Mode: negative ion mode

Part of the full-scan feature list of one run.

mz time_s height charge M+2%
395.836 21 2.0e0 - -
134.984 22 1.2e1 - -
145.926 23 7.1e0 - -
180.900 23 8.5e0 - -
144.943 24 2.0e0 - -
100.936 24 4.1e0 - -
143.899 25 2.0e0 - -
151.922 25 5.1e0 - -
217.862 26 1.3e1 - -
152.897 26 4.1e0 - -
162.978 27 1.2e1 - -
146.940 28 1.7e1 - -
159.887 28 6.1e0 - -
105.935 28 4.1e0 - -
145.931 29 8.1e0 - -
145.926 29 7.1e0 - -
165.903 29 3.0e0 - -
146.890 30 4.4e0 - -
233.905 30 4.1e0 - -
116.932 32 1.7e1 - -
129.936 32 5.1e0 - -
180.901 33 8.9e0 - -
102.948 33 3.2e1 - -
152.914 33 5.1e0 - -
146.937 34 1.6e1 - -
142.905 34 3.0e0 - -
190.925 35 2.2e1 - -
116.928 35 1.4e1 - -
103.919 35 1.0e1 - -
160.900 36 6.1e0 - -
114.945 36 2.0e0 - -
190.930 38 1.7e1 - -
134.987 39 1.6e1 - -
217.861 39 1.1e1 - -
159.895 39 5.1e0 - -
150.912 39 3.0e0 - -
206.971 40 3.2e1 - -
178.975 40 1.9e1 - -
145.934 42 1.2e1 - -
146.957 43 3.1e1 - -
649.823 43 1.4e1 - -
428.918 43 3.5e1 - -
748.839 43 3.0e1 - -
842.843 43 2.7e1 - -
660.799 43 1.7e1 - -
460.854 43 1.1e1 - -
183.016 43 1.1e1 - -
102.989 44 2.5e1 - -
976.797 44 1.6e1 - -
228.966 44 2.8e1 - -
124.983 52 3.0e1 - -
360.712 55 3.6e1 - -
166.974 56 3.0e1 - -
549.036 57 2.8e1 - -
526.922 57 3.6e1 - -
346.822 57 3.5e1 - -
360.718 58 3.6e1 - -
713.896 58 2.7e1 - -
785.800 59 3.0e1 - -
504.741 60 3.2e1 - -
567.053 60 3.0e1 - -
1062.887 60 1.6e1 - -
383.771 61 2.3e1 - -
784.810 61 1.8e1 - -
230.847 61 1.7e1 - -
135.024 61 1.2e1 - -
248.848 62 3.2e1 - -
894.040 62 9.1e0 - -
345.809 62 1.9e1 - -
618.959 62 1.8e1 - -
365.757 62 1.1e1 - -
173.004 63 2.0e1 - -
111.007 63 9.1e0 - -
342.117 64 3.5e1 - -
624.868 64 1.1e1 - -
559.952 64 1.5e1 - -
384.781 65 2.5e1 - -
116.927 65 1.5e1 - -
251.938 65 1.3e1 - -
134.864 65 1.3e1 - -
209.069 65 2.0e1 - -
173.011 65 1.6e1 - -
437.030 65 5.1e0 - -
103.917 66 7.1e0 - -
703.984 66 6.8e0 - -
620.981 66 1.4e1 - -
323.031 67 1.7e1 - -
723.076 67 1.3e1 - -
167.883 67 8.1e0 - -
288.802 67 7.1e0 - -
721.059 68 1.6e1 - -
183.015 68 1.6e1 - -
776.857 69 7.1e0 - -
617.945 70 1.8e1 - -
116.932 70 1.3e1 - -
314.997 70 1.0e1 - -
442.000 71 2.5e1 - -
247.846 71 2.5e1 - -
338.064 71 2.1e1 - -
143.045 71 1.5e1 - -
457.966 71 3.1e1 - -
354.050 71 9.1e0 - -
539.132 71 6.3e0 - -
152.898 72 2.5e1 - -
592.893 72 1.6e1 - -
360.989 72 1.5e1 - -
323.026 72 1.5e1 - -
162.895 72 8.1e0 - -
289.939 72 7.1e0 - -
210.086 73 2.2e1 - -
535.019 73 2.0e1 - -
611.148 73 2.0e1 - -
281.087 73 8.1e0 - -
354.998 73 7.4e0 - -
156.946 73 4.6e0 - -
323.895 74 3.1e1 - -
145.059 74 7.1e0 - -
173.007 74 2.0e1 - -
417.945 74 1.8e1 - -
160.007 74 1.3e1 - -
555.918 74 5.1e0 - -
511.864 74 5.1e0 - -
644.166 75 1.5e1 - -
325.908 75 1.5e1 - -
200.941 75 7.8e0 - -
397.944 75 5.9e0 - -
457.949 75 1.6e1 - -
377.038 76 2.0e1 - -
115.918 77 6.1e0 - -
247.845 78 2.0e1 - -
421.721 78 1.2e1 - -
345.025 78 8.5e0 - -
592.018 78 1.4e1 - -
102.950 78 8.1e0 - -
195.039 78 4.1e0 - -
781.214 79 3.6e1 - -
248.847 79 2.6e1 - -
152.896 79 2.3e1 - -
163.058 79 1.6e1 - -
226.882 79 1.5e1 - -
491.984 79 9.1e0 - -
503.158 79 1.7e1 - -
259.010 79 1.5e1 - -
477.949 79 7.1e0 - -
666.065 80 1.8e1 - -
456.942 80 1.5e1 - -
160.008 80 9.2e0 - -
143.042 80 2.5e1 - -
158.892 80 4.1e0 - -
308.074 81 1.8e1 - -
620.011 81 2.0e1 - -
112.987 81 8.1e0 - -
162.890 82 7.1e0 - -
404.043 83 1.8e1 - -
377.041 83 1.1e1 - -
167.023 84 2.6e1 - -
213.034 84 4.1e0 - -
289.058 85 1.3e1 - -
346.026 85 3.0e1 - -
328.052 85 2.9e1 - -
183.010 85 1.3e1 - -
620.012 86 1.7e1 - -
479.951 86 1.4e1 - -
457.962 86 3.2e1 - -
884.985 86 8.1e0 - -
1012.095 86 7.1e0 - -
356.988 87 2.0e1 - -
214.934 87 6.1e0 - -
699.068 87 1.1e1 - -
735.094 87 8.1e0 - -
263.028 87 7.1e0 - -
144.046 87 7.1e0 - -
358.017 88 2.5e1 - -
671.088 88 1.7e1 - -
613.154 88 1.7e1 - -
341.109 88 1.4e1 - -
742.984 88 7.9e0 - -
614.171 88 5.1e0 - -
354.055 88 3.6e1 - -
328.058 88 2.8e1 - -
494.899 88 1.7e1 - -
146.043 88 1.5e1 - -
665.054 88 1.4e1 - -
566.031 88 9.1e0 - -
683.092 88 8.1e0 - -
377.094 88 7.6e0 - -
102.944 88 6.5e0 - -
273.094 89 2.8e1 - -
801.987 89 2.2e1 - -
177.030 89 2.1e1 - -
261.072 89 7.1e0 - -
325.992 89 1.2e1 - -
426.014 89 1.2e1 - -
242.075 89 1.1e1 - -
766.012 89 9.8e0 - -
228.100 89 9.8e0 - -
228.949 89 5.1e0 - -
141.070 89 4.1e0 - -
103.917 90 6.1e0 - -
969.171 91 3.1e1 - -
129.042 91 4.1e0 - -
621.003 92 5.1e0 - -
612.151 93 1.5e1 - -
761.042 93 8.5e0 - -
151.894 93 6.1e0 - -
112.985 94 7.1e0 - -
429.916 94 4.1e0 - -
191.019 94 1.9e1 - -
116.930 94 1.8e1 - -
578.011 94 9.2e0 - -
376.029 95 2.6e1 - -
638.007 95 1.5e1 - -
168.888 96 8.1e0 - -
160.009 96 4.1e0 - -
758.996 96 2.0e0 - -
133.051 96 1.2e1 - -
156.954 96 7.1e0 - -
116.926 97 1.3e1 - -
612.144 97 1.2e1 - -
244.925 97 5.1e0 - -
122.893 97 4.1e0 - -
316.869 97 3.0e0 - -
565.042 97 3.1e1 - -
102.945 97 9.1e0 - -
782.684 97 2.0e0 - -
162.982 98 4.1e0 - -
254.072 98 5.1e0 - -
620.801 98 2.0e0 - -
178.971 99 7.1e0 - -
162.888 99 4.1e0 - -
354.074 99 4.1e0 - -
541.050 99 7.1e0 - -
481.787 99 2.0e0 - -
252.965 99 2.0e0 - -
183.014 100 1.5e1 - -
439.051 100 7.1e0 - -
104.925 100 3.0e0 - -
443.939 100 3.0e0 - -
158.934 101 3.0e0 - -
112.981 101 2.0e0 - -
102.947 102 6.3e0 - -
158.892 102 5.1e0 - -
227.960 102 3.0e0 - -
914.248 102 2.0e0 - -
445.942 102 1.2e1 - -
177.908 102 8.1e0 - -
417.997 103 1.2e1 - -
159.893 103 8.1e0 - -
195.953 103 6.5e0 - -
622.018 103 4.1e0 - -
606.061 103 3.0e0 - -
115.004 104 1.9e1 - -
161.014 104 7.1e0 - -
621.004 104 4.1e0 - -
179.049 104 3.0e0 - -
422.021 105 3.2e1 - -
497.100 105 2.0e0 - -
914.232 105 1.3e1 - -
126.950 105 1.0e1 - -
620.014 106 1.8e1 - -
112.983 106 4.1e0 - -
501.145 107 7.1e0 - -
118.994 107 4.1e0 - -
1045.308 108 1.8e1 - -
380.033 108 6.1e0 - -
378.018 108 4.1e0 - -
188.055 108 2.5e1 - -
102.055 108 1.2e1 - -
362.052 108 9.5e0 - -
412.014 108 3.0e0 - -
376.030 109 2.2e1 - -
103.918 109 1.0e1 - -
161.045 109 4.1e0 - -
337.016 109 5.1e0 - -
101.025 110 2.0e0 - -
342.108 110 4.1e0 - -
103.921 111 1.0e1 - -
935.282 112 2.1e1 - -
183.018 112 1.7e1 - -
243.058 112 6.1e0 - -
178.046 112 5.8e0 - -
263.026 112 8.8e0 - -
120.996 112 5.8e0 - -
340.110 113 6.1e0 - -
118.991 113 4.8e0 - -
765.227 113 2.8e1 - -
635.099 113 2.5e1 - -
102.944 113 1.3e1 - -
649.099 114 3.5e1 - -
306.078 114 2.9e1 - -
579.015 114 8.1e0 - -
649.090 114 3.6e1 - -
150.039 114 2.7e1 - -
1339.393 114 1.8e1 - -
669.185 114 1.4e1 - -
163.035 114 1.1e1 - -
554.068 115 1.9e1 - -
565.039 115 1.9e1 - -
147.025 115 6.1e0 - -
100.038 116 1.0e1 - -
1403.416 116 4.1e0 - -
191.022 116 3.0e0 - -
376.025 116 1.4e1 - -
935.271 116 5.1e0 - -
911.249 117 3.2e1 - -
569.070 118 9.1e0 - -
517.155 118 9.1e0 - -
130.086 118 3.4e1 - -
764.195 118 2.5e1 - -
260.023 118 2.4e1 - -
116.929 118 1.2e1 - -
698.087 119 1.6e1 - -
646.195 119 3.2e1 - -
620.009 120 1.0e1 - -
376.036 121 1.5e1 - -
911.271 121 7.1e0 - -
161.044 121 1.6e1 - -
701.124 121 1.2e1 - -
1160.849 121 8.1e0 - -
429.159 121 5.1e0 - -
620.009 123 1.0e1 - -
145.933 123 7.1e0 - -
118.990 123 6.1e0 - -
133.050 123 2.8e1 - -
183.012 123 1.8e1 - -
272.090 123 6.1e0 - -
247.844 123 5.1e0 - -
1313.904 124 8.7e0 - -
186.020 124 1.6e1 - -
1160.812 125 6.1e0 2 -
146.888 125 3.0e0 - -
138.007 126 5.1e0 - -
698.095 126 1.2e1 - -
178.842 126 5.1e0 - -
113.023 127 8.1e0 - -
178.981 127 7.1e0 - -
134.871 127 5.1e0 - -
134.988 128 9.1e0 - -
116.924 129 1.7e1 - -
152.900 130 1.2e1 - -
116.928 130 1.9e1 - -
480.198 130 8.1e0 - -
159.894 130 5.3e0 - -
122.024 132 1.5e1 - -
337.984 132 7.1e0 - -
309.124 132 4.1e0 - -
101.023 132 6.1e0 - -
479.043 133 1.1e1 - -
356.988 133 3.0e0 - -
161.044 133 2.4e1 - -
102.947 134 1.4e1 - -
501.128 134 9.7e0 - -
178.979 134 6.1e0 - -
629.165 135 1.3e1 - -
162.980 135 9.9e0 - -
134.988 135 9.1e0 - -
145.924 135 5.1e0 - -
509.047 136 1.9e1 - -
643.108 138 2.0e1 - -
183.014 138 1.6e1 - -
118.993 138 5.1e0 - -
309.110 138 2.4e1 - -
103.922 138 1.0e1 - -
376.026 139 1.0e1 - -
479.029 139 7.1e0 - -
113.024 139 6.1e0 - -
114.949 139 3.0e0 - -
100.940 139 2.0e0 - -
494.079 140 3.6e1 - -
508.087 140 2.2e1 - -
545.043 140 8.1e0 - -
103.037 140 5.1e0 - -
611.141 140 2.9e1 - -
103.917 141 9.1e0 - -
178.975 141 6.1e0 - -
1239.359 141 6.1e0 - -
1320.861 141 4.1e0 - -
102.950 142 1.5e1 - -
301.090 143 4.1e0 - -
116.930 144 1.4e1 - -
180.066 145 3.1e1 - -
119.048 145 3.1e1 - -
277.978 145 1.7e1 - -
368.968 145 1.9e1 - -
206.971 145 1.2e1 - -
367.067 146 2.8e1 - -
183.016 146 1.6e1 - -
173.870 146 8.5e0 - -
508.089 147 2.1e1 - -
132.872 147 3.0e0 - -
115.920 147 3.0e0 - -
1009.298 148 1.0e1 - -
101.943 148 4.1e0 - -
133.047 148 3.0e0 - -
128.035 148 5.1e0 - -
104.926 148 3.0e0 - -
103.917 149 9.1e0 - -
159.027 149 2.0e0 - -
611.147 150 1.9e1 - -
134.984 150 1.1e1 - -
